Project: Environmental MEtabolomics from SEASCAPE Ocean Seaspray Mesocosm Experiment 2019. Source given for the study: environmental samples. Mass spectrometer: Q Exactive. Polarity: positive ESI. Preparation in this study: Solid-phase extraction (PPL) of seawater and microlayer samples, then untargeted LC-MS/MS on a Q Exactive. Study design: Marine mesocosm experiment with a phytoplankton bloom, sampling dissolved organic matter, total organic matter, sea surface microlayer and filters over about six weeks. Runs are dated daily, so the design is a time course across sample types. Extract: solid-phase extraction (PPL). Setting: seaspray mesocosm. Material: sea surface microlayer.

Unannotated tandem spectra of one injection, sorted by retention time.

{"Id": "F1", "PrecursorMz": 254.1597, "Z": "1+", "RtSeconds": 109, "m_z": [236.1634, 236.0916, 135.1045, 194.0794, 163.0967, 238.2342, 116.0058, 236.0563, 204.0003, 245.7828, 201.8250, 146.1923, 87.0431, 195.1100], "i": [100, 71, 49, 48, 47, 46, 45, 44, 44, 43, 43, 41, 41, 40]}

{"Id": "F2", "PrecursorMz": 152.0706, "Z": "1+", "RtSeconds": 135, "m_z": [152.0699, 110.0598, 124.0756, 124.0207, 134.0594, 149.1822, 56.8897], "i": [100, 5, 3, 1, 1, 1, 1]}

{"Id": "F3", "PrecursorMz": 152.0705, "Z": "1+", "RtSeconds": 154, "m_z": [152.0704, 110.0597, 124.0755, 134.0595, 96.0444, 92.0493, 106.9566], "i": [100, 4, 4, 1, 1, 1, 1]}

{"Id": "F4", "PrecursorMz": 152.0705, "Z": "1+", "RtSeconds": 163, "m_z": [152.0699, 110.0598, 124.0751, 134.0591], "i": [100, 3, 1, 1]}

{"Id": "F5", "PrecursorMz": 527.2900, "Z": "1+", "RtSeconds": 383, "m_z": [527.2927, 526.2904], "i": [100, 22]}

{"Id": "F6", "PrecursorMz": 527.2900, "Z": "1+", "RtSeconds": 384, "m_z": [527.2925, 526.2901], "i": [100, 16]}

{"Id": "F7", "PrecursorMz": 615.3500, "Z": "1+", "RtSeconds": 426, "m_z": [615.3453, 614.3429], "i": [100, 17]}

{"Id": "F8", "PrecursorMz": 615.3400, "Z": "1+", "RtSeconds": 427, "m_z": [615.3455, 610.3680], "i": [100, 1]}

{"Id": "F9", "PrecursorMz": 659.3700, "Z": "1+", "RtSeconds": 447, "m_z": [659.3714, 388.9352, 290.7608, 102.0854, 345.9312, 139.8460, 375.0760, 217.7621, 361.0980, 350.3164, 97.0555, 273.2437, 163.9333, 140.0147], "i": [100, 1, 1, 1, 1, 1, 1, 1, 1, 1, 1, 1, 1, 1]}

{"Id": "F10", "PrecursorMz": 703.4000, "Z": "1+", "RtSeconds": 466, "m_z": [703.3981, 170.0310], "i": [100, 1]}

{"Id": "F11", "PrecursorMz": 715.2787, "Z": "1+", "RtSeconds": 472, "m_z": [715.2795, 595.3287, 657.3650, 492.3338, 239.2157, 363.1583, 90.9814, 415.3461, 169.0716, 135.9810, 278.8602, 363.8054, 390.0013, 194.2207], "i": [100, 28, 23, 9, 8, 7, 7, 6, 6, 6, 6, 6, 6, 6]}

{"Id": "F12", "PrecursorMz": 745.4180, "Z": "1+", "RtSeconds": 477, "m_z": [745.4178], "i": [100]}

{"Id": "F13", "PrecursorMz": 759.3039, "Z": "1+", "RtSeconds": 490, "m_z": [759.2964, 639.3519, 701.3806, 726.1862, 695.6860, 660.5615, 266.1429, 105.9332, 304.2641, 503.6008, 71.0262, 592.3969, 323.9741, 149.8080], "i": [100, 30, 8, 6, 5, 5, 5, 5, 5, 4, 4, 4, 4, 4]}

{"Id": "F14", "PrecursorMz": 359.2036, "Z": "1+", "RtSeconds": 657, "m_z": [359.2042, 256.2271, 238.2163, 239.0498, 313.1985, 118.9894, 274.2039, 172.0357, 216.9233, 196.1868, 306.6766, 118.8527, 163.0909, 217.9768], "i": [100, 28, 13, 1, 1, 1, 1, 1, 1, 1, 1, 1, 1, 1]}

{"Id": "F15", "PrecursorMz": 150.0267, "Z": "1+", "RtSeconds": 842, "m_z": [150.0266, 122.0315, 121.0281, 66.0417, 94.0365, 112.0471, 99.0393], "i": [100, 12, 2, 1, 1, 1, 1]}

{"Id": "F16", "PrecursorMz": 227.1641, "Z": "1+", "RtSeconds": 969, "m_z": [100.1118, 209.1646, 199.1097, 181.8206, 209.0950, 80.0381, 54.0644, 51.9547], "i": [100, 37, 5, 5, 5, 4, 4, 4]}

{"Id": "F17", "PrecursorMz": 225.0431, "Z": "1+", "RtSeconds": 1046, "m_z": [105.0328, 147.0431, 189.1272, 58.0728, 82.0341, 220.1890, 81.9238, 58.0260], "i": [100, 77, 67, 50, 46, 46, 44, 43]}

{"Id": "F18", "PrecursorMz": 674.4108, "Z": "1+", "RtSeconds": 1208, "m_z": [295.0811, 269.0652, 193.0495, 149.0233, 237.0748], "i": [100, 21, 21, 14, 4]}

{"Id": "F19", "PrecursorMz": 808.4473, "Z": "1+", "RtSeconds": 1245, "m_z": [429.1181, 385.0916, 149.0231, 341.0647, 359.0756, 193.0490, 237.0750, 558.3076, 101.1338, 98.8689, 323.1080, 482.9536, 289.0879, 350.2950], "i": [100, 61, 43, 34, 19, 19, 10, 6, 6, 6, 5, 5, 5, 5]}

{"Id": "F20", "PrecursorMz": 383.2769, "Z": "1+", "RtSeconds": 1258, "m_z": [383.2761, 355.2066, 272.8279, 299.0162, 329.0216, 268.8098, 101.0818, 74.0696, 97.0511, 105.0652], "i": [100, 9, 4, 4, 3, 3, 3, 3, 3, 3]}

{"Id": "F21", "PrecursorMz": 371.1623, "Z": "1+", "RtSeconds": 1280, "m_z": [371.1625, 293.0837, 319.1760, 60.0125, 86.0168, 291.1776, 72.9060, 325.3333, 113.9231, 59.9627, 98.0098], "i": [100, 5, 4, 4, 4, 4, 4, 4, 4, 4, 4]}

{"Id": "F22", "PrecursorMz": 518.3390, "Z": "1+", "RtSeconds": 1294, "m_z": [361.1562, 417.2188, 305.0934, 363.1718, 319.1087, 307.1102, 473.2839, 263.0483], "i": [100, 84, 27, 7, 7, 5, 5, 5]}

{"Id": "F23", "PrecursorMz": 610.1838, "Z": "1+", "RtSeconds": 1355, "m_z": [91.0572, 299.0611, 239.0949, 285.0098, 355.0712, 303.0197, 167.0555, 268.9783, 418.9957, 344.9759, 149.0443, 221.0844, 114.0726, 286.9870], "i": [100, 97, 88, 86, 64, 55, 52, 36, 33, 29, 23, 23, 19, 14]}

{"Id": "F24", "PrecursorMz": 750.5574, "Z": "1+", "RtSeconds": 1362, "m_z": [453.2186, 327.0776, 579.3591, 71.0854, 705.5001, 241.1055, 614.6410, 116.0225, 583.3229, 88.0069, 85.1009, 654.4393, 523.6219, 476.1049], "i": [100, 83, 46, 12, 10, 7, 5, 5, 5, 5, 5, 5, 5, 5]}

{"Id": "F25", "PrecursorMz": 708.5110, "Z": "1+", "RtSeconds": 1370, "m_z": [495.2655, 439.2025, 551.3276, 383.1407], "i": [100, 32, 21, 6]}

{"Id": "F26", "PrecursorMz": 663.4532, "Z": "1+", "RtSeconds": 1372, "m_z": [495.2653, 439.2027, 383.1403, 551.3275, 327.0772], "i": [100, 78, 27, 6, 4]}

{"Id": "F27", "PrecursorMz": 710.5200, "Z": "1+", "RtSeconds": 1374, "m_z": [497.2725, 496.2690, 440.2067, 441.2079, 553.3369, 495.2657, 552.3307, 384.1444, 439.2034, 666.9020, 87.9812, 574.6591, 68.9713, 584.6468], "i": [100, 80, 28, 28, 22, 15, 10, 8, 6, 5, 5, 4, 4, 4]}

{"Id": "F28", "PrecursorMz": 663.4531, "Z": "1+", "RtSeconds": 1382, "m_z": [495.2657, 439.2030, 383.1397, 327.0762, 551.3262, 307.1071], "i": [100, 79, 25, 5, 5, 3]}

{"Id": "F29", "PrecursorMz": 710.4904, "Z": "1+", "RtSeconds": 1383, "m_z": [535.2962, 479.2342, 591.3585, 497.2427, 647.4216, 423.1714, 439.2022, 553.3046, 495.2659, 383.1429, 496.2667, 441.1807, 440.2027, 367.1050], "i": [100, 94, 86, 68, 66, 30, 22, 16, 15, 12, 11, 8, 5, 5]}

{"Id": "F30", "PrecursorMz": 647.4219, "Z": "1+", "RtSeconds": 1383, "m_z": [535.2966, 479.2338, 647.4221, 423.1719, 591.3600, 367.1089, 379.2963, 347.1391, 323.2346], "i": [100, 86, 83, 50, 18, 14, 6, 5, 5]}

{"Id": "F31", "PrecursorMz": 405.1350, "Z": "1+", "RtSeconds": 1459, "m_z": [115.9638, 133.9745, 145.0156, 231.9418, 156.9905, 155.9954, 213.9311, 173.0466, 211.0989, 241.1098, 142.9998, 131.0002, 155.0361, 128.0000], "i": [100, 88, 32, 31, 31, 23, 19, 14, 14, 13, 13, 11, 10, 9]}

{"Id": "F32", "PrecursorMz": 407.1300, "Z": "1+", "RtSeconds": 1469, "m_z": [117.9593, 135.9699, 158.9859, 233.9373, 147.0111, 215.9269, 157.9905, 115.9639, 133.9748, 213.0947, 175.0420, 141.9954, 243.1050, 144.9958], "i": [100, 94, 32, 30, 30, 23, 22, 19, 18, 16, 12, 12, 11, 11]}

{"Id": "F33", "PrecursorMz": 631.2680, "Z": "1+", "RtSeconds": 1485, "m_z": [343.1308, 311.1259, 142.9381, 361.1424, 384.1583], "i": [100, 25, 12, 7, 5]}

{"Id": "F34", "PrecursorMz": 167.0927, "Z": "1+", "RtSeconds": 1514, "m_z": [167.0944, 125.0821, 122.0711, 139.0977, 79.0540, 150.0663, 149.0238, 81.0446, 140.0816, 105.0337, 121.1006, 123.9756, 149.0959, 124.1671], "i": [100, 62, 53, 41, 21, 16, 15, 7, 5, 5, 4, 4, 4, 3]}
